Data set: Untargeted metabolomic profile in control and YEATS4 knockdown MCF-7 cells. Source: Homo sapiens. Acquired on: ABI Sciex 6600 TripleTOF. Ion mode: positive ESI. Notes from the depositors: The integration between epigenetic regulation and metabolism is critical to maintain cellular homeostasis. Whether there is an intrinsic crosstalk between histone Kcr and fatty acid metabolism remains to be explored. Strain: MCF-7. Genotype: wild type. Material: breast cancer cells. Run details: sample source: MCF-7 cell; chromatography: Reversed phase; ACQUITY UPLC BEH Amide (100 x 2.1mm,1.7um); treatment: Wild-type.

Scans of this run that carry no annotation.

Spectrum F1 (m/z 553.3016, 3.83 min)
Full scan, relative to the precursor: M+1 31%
+++ 50-100%: [155.0135,237.2261,311.2784]
++ 10-50%: [48.0414,67.0517,69.0690,81.0716,83.0884,110.0066,121.1104,123.1215,135.1161,137.1378,139.1099,171.0822,177.0823,207.9324,219.2194,220.0858,227.9419,230.1240,247.3098,248.1946,258.1223,264.0148,282.0559,284.1107,317.0750]

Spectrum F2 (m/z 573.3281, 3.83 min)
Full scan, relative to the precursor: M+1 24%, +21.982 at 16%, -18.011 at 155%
+++ 50-100%: [313.2876]
++ 10-50%: [155.0170,312.2760]
+ 0-10%: [173.0288,195.1001,212.2529,212.7487,225.8884,237.2305,239.2435,258.8069,261.0455,262.0683,272.8610,311.2611,314.3008,315.2209,317.0775,319.2885,321.6635,335.0941,383.3009,387.0492,388.7404,393.2590,401.3095,416.4526,512.9782]

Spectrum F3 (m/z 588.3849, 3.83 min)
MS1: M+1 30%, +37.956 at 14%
+++ 50-100%: [311.2809]
++ 10-50%: [101.0731,155.0205,216.1072,237.2348,304.1220,313.2801,354.2881,369.8671,466.3164,535.2803,553.2996]
+ 0-10%: [112.8668,139.1646,192.9331,194.1512,217.0855,248.8171,268.2470,291.9360,303.1498,317.0775,333.7500,335.0736,338.4159,365.8589,373.4488,376.9687]

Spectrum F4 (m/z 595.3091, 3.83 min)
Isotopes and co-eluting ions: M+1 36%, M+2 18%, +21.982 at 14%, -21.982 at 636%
+++ 50-100%: [474.9812,595.3074]
++ 10-50%: [57.9429,95.9983,135.8342,137.1147,137.9735,143.8875,147.0504,211.9459,221.9851,240.2401,283.0150,311.2735,313.2876,335.8174,344.9179,355.3126,369.1512,372.2928,372.4528,410.2666,414.9569,415.2433,456.7487,461.7964,474.8587,475.8423]

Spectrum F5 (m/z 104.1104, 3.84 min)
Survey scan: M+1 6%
+++ 50-100%: [44.0495,58.0671,60.0837]
++ 10-50%: [45.0343,104.1092]
+ 0-10%: [43.0202,46.0567,48.0346,48.9182,51.0142,54.0255,54.9738,57.8980,58.9216,59.0760,59.9095,61.9543,62.0772,63.0755,64.9543,66.0497,67.0632,68.0972,73.0672,73.9467,74.9265,81.9076,85.9149]

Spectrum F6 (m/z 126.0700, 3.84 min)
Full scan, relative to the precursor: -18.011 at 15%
+++ 50-100%: [58.0660,84.9964]
++ 10-50%: [41.0081,43.0276,44.0513,45.0617,53.0527,53.9522,54.9290,60.0815,60.9167,62.9115,64.0930,65.0382,68.0265,70.0195,73.0900,78.9846,80.0272,81.0488,82.0336,83.0564,84.1048,90.0979,97.0670,108.0593,109.0403,113.0087]

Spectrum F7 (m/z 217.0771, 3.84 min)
+++ 50-100%: [98.9774]
++ 10-50%: [55.0561,83.0512,98.0665,130.0529]
+ 0-10%: [43.0156,45.0371,46.0634,47.9548,62.9338,70.0654,74.9337,81.0463,84.0455,94.0843,101.0434,111.0512,113.0640,124.0824,135.0066,145.0328,149.0974,150.1064,156.9319,172.1131,198.1784,200.9040,217.0793]

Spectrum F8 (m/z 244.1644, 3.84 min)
+++ 50-100%: [85.0301]
++ 10-50%: [112.0516]
+ 0-10%: [55.0572,83.0499,101.0632]

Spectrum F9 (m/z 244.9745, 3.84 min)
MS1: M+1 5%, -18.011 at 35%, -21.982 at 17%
+++ 50-100%: [85.0301,142.0375]
++ 10-50%: [70.0677,86.0361,102.0404,102.9709,112.0575,112.9266,113.0565,114.0404,116.0724,154.9330,172.9512,198.9685]
+ 0-10%: [57.0351,58.9766,60.0783,68.0497,71.0558,80.0562,83.0564,84.0442,88.0237,95.0231,96.0479,101.0123,199.1866,208.9164]

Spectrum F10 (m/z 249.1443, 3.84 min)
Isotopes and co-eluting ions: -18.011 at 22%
+++ 50-100%: [79.0546,98.9816,120.0856,131.0517,142.0375,147.0981]
++ 10-50%: [45.9957,56.9640,60.0597,60.9013,66.9896,70.0712,85.0288,87.0362,93.0742,100.9925,103.0636,106.9649,111.9475,113.1058,132.0446,135.8227,143.9566,146.0364,150.9703,154.1364,158.9294,171.1355]

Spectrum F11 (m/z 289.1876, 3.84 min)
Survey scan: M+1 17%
+++ 50-100%: [100.0429,156.0634]
++ 10-50%: [57.0361,60.0815,98.9746,103.0565,112.0561,118.0461,128.0683,135.1177,137.0555,138.0626,146.9362,154.9348,156.9407,174.0897,189.9541,191.1997,192.8355,193.0737,195.8310,196.9517,197.7829,198.9210,206.9831,214.9704,227.7827,228.9083]

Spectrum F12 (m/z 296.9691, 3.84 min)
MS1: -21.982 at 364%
+++ 50-100%: [214.9621]
++ 10-50%: [154.9383,172.9475,196.9517]
+ 0-10%: [46.0653,59.0468,89.8993,110.0641,118.0079,140.0846,140.9725,184.0085,185.9716,190.0723,192.1083,192.8180,193.0561,194.0493,195.9274,196.1379,196.8392,215.8408,224.1239,224.9325,232.9747,252.2137,264.9725,265.2928]

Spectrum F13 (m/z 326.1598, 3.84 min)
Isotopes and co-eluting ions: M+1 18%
+++ 50-100%: [194.1100]
+ 0-10%: [122.0727,124.0543,194.9274,198.9824,213.1301]

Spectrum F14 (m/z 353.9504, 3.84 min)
+++ 50-100%: [59.0619,285.9091]
++ 10-50%: [42.0396,50.0630,99.9459,106.9329,115.0210,123.0857,130.0609,131.9606,137.0637,146.8170,163.0969,182.0824,189.0178,194.1159,199.9928,203.9633,206.9325,207.1752,237.8413,250.9810,271.0047,272.0236,313.9197,331.9271,340.9361,341.9229]

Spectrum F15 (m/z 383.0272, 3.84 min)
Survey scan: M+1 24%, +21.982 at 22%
+++ 50-100%: [250.9832,292.9863,301.0247,323.0033]
++ 10-50%: [73.0672,102.0560,110.1481,143.9786,151.9458,175.9135,178.9499,180.8103,182.0862,183.0946,188.0684,196.1734,197.1825,208.9449,210.9874,220.9665,229.0019,230.2562,235.2475,257.0172,262.9791,267.9203,269.0095,270.0015]

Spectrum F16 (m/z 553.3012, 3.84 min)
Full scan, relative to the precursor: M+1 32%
+++ 50-100%: [155.0153,311.2685]
++ 10-50%: [59.0414,59.8910,109.0373,123.1184,147.0760,152.8775,161.8894,182.0123,201.9532,219.2194,233.0004,237.0011,237.2391,270.9815,313.2030,317.0700,322.2385,359.9050,361.2527,379.2204,381.2730,390.4519,391.2438,399.3046,419.5126,493.2740]

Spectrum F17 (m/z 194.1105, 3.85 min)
+++ 50-100%: [58.0660,108.0578]
++ 10-50%: [41.9540,55.0186,59.0490,70.0665,72.0413,82.0680,82.8899,86.0674,124.0965,125.1178,126.8641,128.0763,129.8430,131.1257,133.0558,134.9919,135.1128,136.0636,137.0884,138.0957,144.0578,145.0548,148.0696,149.0237,151.0757,176.0963]

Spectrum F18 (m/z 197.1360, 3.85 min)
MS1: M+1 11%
+++ 50-100%: [151.1292]
++ 10-50%: [70.0654,82.0693,142.9568]
+ 0-10%: [55.0551,70.9563,114.9502,134.0970,155.9756]

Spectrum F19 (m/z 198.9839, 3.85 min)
+++ 50-100%: [98.9774]
++ 10-50%: [43.0174,56.9661,57.9365,65.0065,69.0363,71.0511,82.0667,84.0945,99.9810,112.9295,126.9765,138.0923,141.0443,144.9583,151.1275,181.1392]
+ 0-10%: [41.0378,45.0343,54.9915,61.0330,70.0654,71.9542,73.0263,74.9106,81.0324,82.9386,85.9410]

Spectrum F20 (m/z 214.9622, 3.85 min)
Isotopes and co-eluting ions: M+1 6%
+++ 50-100%: [98.9760]
++ 10-50%: [43.0165,54.9863,60.9605,88.0553,112.9251,137.0243,142.9635,154.9418]
+ 0-10%: [52.9647,56.9682,85.0418,98.1361,100.0724,104.9886,111.0053,114.9412,116.9903,141.1294,141.8834,142.0391,146.1044,147.0692,150.8477,153.0739,172.9512,198.0933,199.8517]

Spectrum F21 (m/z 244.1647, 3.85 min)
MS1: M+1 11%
+++ 50-100%: [85.0301]
++ 10-50%: [112.0516]
+ 0-10%: [55.0561,83.0525,144.1051]

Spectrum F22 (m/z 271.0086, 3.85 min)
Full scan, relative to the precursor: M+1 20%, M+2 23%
+++ 50-100%: [100.9939,128.9893,152.0740]
++ 10-50%: [56.9640,98.9816,134.0677,176.1000,198.9844,219.0862]
+ 0-10%: [43.0543,94.0693,123.0654,124.0746,137.9801,138.9607,139.9765,140.9458,143.0425,146.9482,148.9550,149.0854,150.0617,156.9724,164.0765,165.0717,175.1037,227.1045,257.0487]

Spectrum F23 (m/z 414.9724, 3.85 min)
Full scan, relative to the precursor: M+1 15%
+++ 50-100%: [256.9789]
++ 10-50%: [98.9816,252.9687,270.9099,332.2626]
+ 0-10%: [55.0572,67.9894,140.9759,157.1802,168.1446,186.0195,196.1675,198.9586,216.2147,228.2433,233.1034,262.9723,282.9228,308.9471,325.0448,326.9581,342.9059,354.9524,356.1184,372.9276,381.9731,397.4449,413.1525]

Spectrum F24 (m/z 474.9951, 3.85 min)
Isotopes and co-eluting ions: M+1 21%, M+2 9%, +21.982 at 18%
+++ 50-100%: [342.9449,414.9770]
++ 10-50%: [89.0763,97.0089,256.9766,270.9237,288.9350,289.1525,296.8963,297.2984,306.2875,307.0381,310.1092,324.9891,337.0393,354.9524,358.0411,360.9402,361.9395,371.0167,372.9493,377.7276,384.9701,396.9520,432.9693,436.9584,450.3169,459.7873]

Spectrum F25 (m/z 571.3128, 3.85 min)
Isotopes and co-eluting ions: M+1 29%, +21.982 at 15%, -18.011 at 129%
+++ 50-100%: [311.2685]
++ 10-50%: [98.9872,155.0153,237.2262,335.0762,450.9852,535.2835]
+ 0-10%: [81.0501,113.1014,129.1042,143.1047,163.1328,210.0209,274.7540,275.6982,317.0700,331.7837,342.9449,354.9366,361.1672,365.8159,378.9577,384.9260,387.9428,391.2466,414.9626,425.9127,429.9858]

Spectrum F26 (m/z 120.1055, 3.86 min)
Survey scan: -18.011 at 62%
+++ 50-100%: [58.0671]
++ 10-50%: [42.0377,46.0300,47.9149,48.9025,52.9975,56.0512,57.0149,59.0749,59.9019,60.0489,61.9267,62.0594,62.8881,65.0439,68.0914,77.0100,78.0023,82.0082,84.1189,85.9814,88.1054,89.0246,93.9739,94.0911,96.8553,102.0972,120.1056]

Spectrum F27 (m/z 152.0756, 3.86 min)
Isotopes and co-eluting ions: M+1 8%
+++ 50-100%: [107.0739]
++ 10-50%: [106.0700,152.0775]
+ 0-10%: [66.0485,77.0408,80.0511,134.0661,135.0426]

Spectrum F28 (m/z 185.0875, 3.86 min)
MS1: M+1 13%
+++ 50-100%: [102.9695]
++ 10-50%: [58.9788,75.9444,84.0004,102.0134,111.0082,112.0100]
+ 0-10%: [55.0551,56.9576,60.9551,64.0120,69.0737,70.0677,72.0365,83.0039,84.9990,85.9709,89.1068,92.0480,96.0451,101.0137,107.0812,109.0828,110.0936,112.9280,116.1361,124.9764,131.9509]

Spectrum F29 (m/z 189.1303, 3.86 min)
+++ 50-100%: [86.0987,98.9788]
++ 10-50%: [41.0396,43.0571,43.9404,44.0513,53.9801,54.9842,56.0460,56.9682,69.0760,73.0888,84.0829,87.0388,100.8937,101.0787,102.0162,102.9723,106.9678,112.0070,113.0849,116.0225,130.0401,143.1299,144.0292,145.0802,155.0713,189.1318]

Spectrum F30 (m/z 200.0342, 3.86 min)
+++ 50-100%: [98.9774,154.0474]
++ 10-50%: [118.0675,119.0775]
+ 0-10%: [54.9863,91.0569]

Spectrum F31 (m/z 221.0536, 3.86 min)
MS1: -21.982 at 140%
+++ 50-100%: [98.9774,154.0439]
++ 10-50%: [118.0705,119.0759]
+ 0-10%: [51.9580,52.9627,54.9873,56.0491,62.9840,69.9901,71.9554,91.0596,100.9784,112.0873,113.0296,117.0618,124.9968,130.0625,137.0177,141.0059,143.0139,147.0572,158.0854,164.1521,176.0552,178.1424,189.0990,204.0938]

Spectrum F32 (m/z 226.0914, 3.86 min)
+++ 50-100%: [110.0729]
++ 10-50%: [57.0722,73.0287,83.9991,95.0642,102.0134,102.9695,112.0055,120.0564,125.0251,166.1333]
+ 0-10%: [58.9831,70.0665,77.0396,79.0571,81.0476,82.9898,93.0498,101.0123,107.0507,111.0082,122.0696,152.0758,158.0819,169.0461,170.0855,180.0853,183.0699]

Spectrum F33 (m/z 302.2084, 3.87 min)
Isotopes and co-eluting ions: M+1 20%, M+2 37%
+++ 50-100%: [98.9760,99.0837,256.9834]
++ 10-50%: [59.0598,60.0456,70.0665,74.9338,81.0716,95.0875,95.9074,102.9695,105.0535,107.9147,112.0233,114.0614,117.0222,118.9564,132.0817,137.0440,143.0022,144.0832,154.9383,159.1084,172.9457,173.0917,174.0805,220.0337,260.9683]

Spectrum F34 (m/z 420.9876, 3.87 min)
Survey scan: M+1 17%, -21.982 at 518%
+++ 50-100%: [256.9811,338.9823]
++ 10-50%: [60.0597,106.9664,154.9383,253.7942,259.1439,269.9900,270.2810,271.0139,272.0793,272.9051,273.1188,273.7602,275.2784,286.3584,287.8610,288.8992,290.2504,291.2257,294.1831,301.0199,303.0275,317.9665,325.0119,330.8935,333.3650,376.2596]

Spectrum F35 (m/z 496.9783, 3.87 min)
+++ 50-100%: [311.2735,312.2710]
++ 10-50%: [70.0324,97.8662,112.0709,124.8586,155.9019,159.8396,179.9552,185.9122,190.9724,204.2605,225.2024,235.2475,247.9312,256.9743,293.9373,319.0049,329.3818,336.9903,338.9745,340.1658,341.2008,376.9796,394.2378,395.4414,396.0033,414.9483]

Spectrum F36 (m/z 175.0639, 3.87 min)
+++ 50-100%: [70.0654]
++ 10-50%: [60.0576,96.9785,98.0638,98.9803,116.0771,130.0610,146.1011,156.8440,173.1122]
+ 0-10%: [65.0904,69.0013,72.0807,74.9630,77.0014,78.0060,110.9698,114.9337,116.9478,117.1455,117.8828,121.8912,122.0837,123.0343,123.9260,124.0763,124.9403,125.9714]

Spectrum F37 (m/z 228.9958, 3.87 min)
+++ 50-100%: [70.0654,86.0948,116.0725]
++ 10-50%: [69.0702,74.9399,98.9789,102.9325,105.9485,110.0111,111.0616,112.0591,114.8795,128.0032,128.9447,138.9509,144.8924,146.9244,149.0032,150.8772,151.0896,153.0497,182.9882,183.1023,183.9324,184.0792,186.0522,188.8808,224.9812]

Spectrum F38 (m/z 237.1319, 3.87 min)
+++ 50-100%: [125.0755]
++ 10-50%: [56.0523,108.0520]
+ 0-10%: [41.0279,44.0085,46.0730,59.0490,70.0666,86.0062,88.0488,95.0739,103.0609,107.0624,111.0024,114.9593,120.0811,123.0125,124.0090,126.0913,132.0463,151.1328,159.0376,162.9714,180.8217,194.9177,220.1235,234.9353,237.1311]

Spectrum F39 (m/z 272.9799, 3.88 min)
+++ 50-100%: [93.0716,125.0755,152.0793]
++ 10-50%: [45.9119,51.9540,80.0022,98.9691,102.9895,111.9208,112.9251,134.0629,139.0619,154.9314,157.0306,162.1382,163.0880,166.9877,176.0983,199.0381,200.9779,202.1631,212.9293,213.0831,221.0837,237.1700,240.8985,245.9019,263.8757]

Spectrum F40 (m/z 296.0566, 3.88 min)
+++ 50-100%: [46.0672]
++ 10-50%: [57.0691,59.0609,87.0481,98.9775,101.0632,123.0265,124.9969,138.9592,149.0220,150.9756,164.9888,168.9877,194.1063,194.8844,195.1101,196.0476,197.0800,197.8087,206.1833,210.9978,223.9810,247.8827,250.9923,255.0228,264.0219,273.1050,279.1041]

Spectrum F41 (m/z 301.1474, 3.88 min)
+++ 50-100%: [76.9299,130.9359,145.0786,157.0817,172.0874,172.9550,173.0807,210.9814,214.9664,284.1156]
++ 10-50%: [56.9980,59.0522,68.0485,98.9803,140.9543,154.9489,168.9840,182.9901,186.2190,196.1519,196.9518,210.0822,211.9992,221.0398,221.9832,222.9873,228.9978,240.1292]

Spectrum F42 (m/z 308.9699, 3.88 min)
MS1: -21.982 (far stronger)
+++ 50-100%: [59.0620]
++ 10-50%: [98.9747,180.1062,183.0015,191.0308,194.9334,227.0179]
+ 0-10%: [42.0369,48.9271,51.9105,56.9439,69.0714,85.0418,94.0067,100.0415,117.0223,122.0697,128.9830,131.0019,170.0691,175.0629,188.0878,209.0527,210.9896,236.9558,246.0760,295.8948,300.0796]

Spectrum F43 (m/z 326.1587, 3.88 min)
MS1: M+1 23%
+++ 50-100%: [194.1102]
++ 10-50%: [182.0806,194.9315,198.9885]
+ 0-10%: [48.0434,59.0479,64.9861,72.0473,89.0432,98.1014,98.9803,117.0862,124.0559,126.0534,136.0833,150.0291,160.0761,184.8178,199.9889,237.9780,238.9611,242.9884,243.9927,253.0404,256.1799,273.0005,273.3118,283.3203]

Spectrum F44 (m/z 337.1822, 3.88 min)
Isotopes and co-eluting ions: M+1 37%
+++ 50-100%: [198.1013]
++ 10-50%: [122.0728,182.0882,194.1180,216.1094]
+ 0-10%: [48.0035,53.9997,59.0641,92.9022,98.9803,123.8322,135.0100,143.8624,154.1016,167.0840,183.0130,187.1580,195.0983,206.9185,212.2203,212.8718,215.1127,228.9935,232.0576,247.0117,277.0254,279.1018,290.3105]

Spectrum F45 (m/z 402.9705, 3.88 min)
+++ 50-100%: [312.9372]
++ 10-50%: [57.0701,59.9477,72.0819,72.8931,112.9550,114.0975,129.0117,135.1537,154.9367,156.9074,179.7895,182.0560,191.9039,198.1073,199.8300,216.1074,222.9516,230.9308,238.0604,239.1502,251.0569,268.8714,270.9146,282.9348,296.2624,302.0230,309.1005]

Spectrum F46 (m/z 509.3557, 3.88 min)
+++ 50-100%: [184.0811]
++ 10-50%: [49.9369,52.0432,93.1000,117.0451,147.8509,149.0512,149.8191,170.1131,192.8552,196.7763,205.1313,224.0483,246.8659,266.9368,274.0325,304.0585,313.9573,334.7626,339.3138,367.3365,376.2598,376.7152,402.9500,403.2519,427.0130,428.0009,466.9937]

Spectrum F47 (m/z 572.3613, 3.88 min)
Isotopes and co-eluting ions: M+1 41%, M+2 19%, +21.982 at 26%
+++ 50-100%: [368.2771,443.3124]
++ 10-50%: [41.9148,55.9903,76.0290,77.8931,184.0811,234.7328,239.8287,244.3046,246.1245,257.9419,265.2518,290.8974,306.9669,308.0982,327.9527,340.2749,374.3105,420.9188,425.3071,451.9889,452.9933,477.3368,509.6006,512.9531,517.4157,529.4698]

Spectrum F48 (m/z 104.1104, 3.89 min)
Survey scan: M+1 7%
+++ 50-100%: [45.0362,58.0682,60.0827]
+ 0-10%: [44.0495,57.8916,59.0728,104.1079]

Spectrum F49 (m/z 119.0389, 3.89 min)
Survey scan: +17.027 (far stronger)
+++ 50-100%: [58.0682,59.0501,91.0543]
++ 10-50%: [41.0396,43.0175,43.9600,46.0386,46.9981,50.0780,53.0221,54.9676,57.0712,60.0816,62.9584,63.0677,65.0892,73.1009,74.0411,76.0413,78.9048,84.9058,86.0948,88.1015,88.9385,89.0711,92.0238,95.0451,117.0649]

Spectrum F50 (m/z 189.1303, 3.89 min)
+++ 50-100%: [86.0988,98.9789]
++ 10-50%: [55.0551,56.9651,69.0726,75.0567,84.0455,106.9693,143.1267,144.0613,155.0644]
+ 0-10%: [41.0387,49.9498,51.9621,62.9695,71.9948,73.0852,79.9418,98.0958,100.9926,105.0463,116.0544,119.1067,126.0897,134.0385,145.0853,161.0823,178.0882]

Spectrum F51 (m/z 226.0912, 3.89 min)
+++ 50-100%: [110.0745]
++ 10-50%: [56.9651,79.0559,83.0001,84.0043,93.0444,95.0643,98.9803,101.0096,102.0177,102.9696,107.0522,180.0836]
+ 0-10%: [43.0175,45.0315,57.0733,77.0384,82.0298,95.9791,96.9425,98.1320,112.0130,120.0595,122.0775,123.9792,125.0315,134.1068,135.0949]
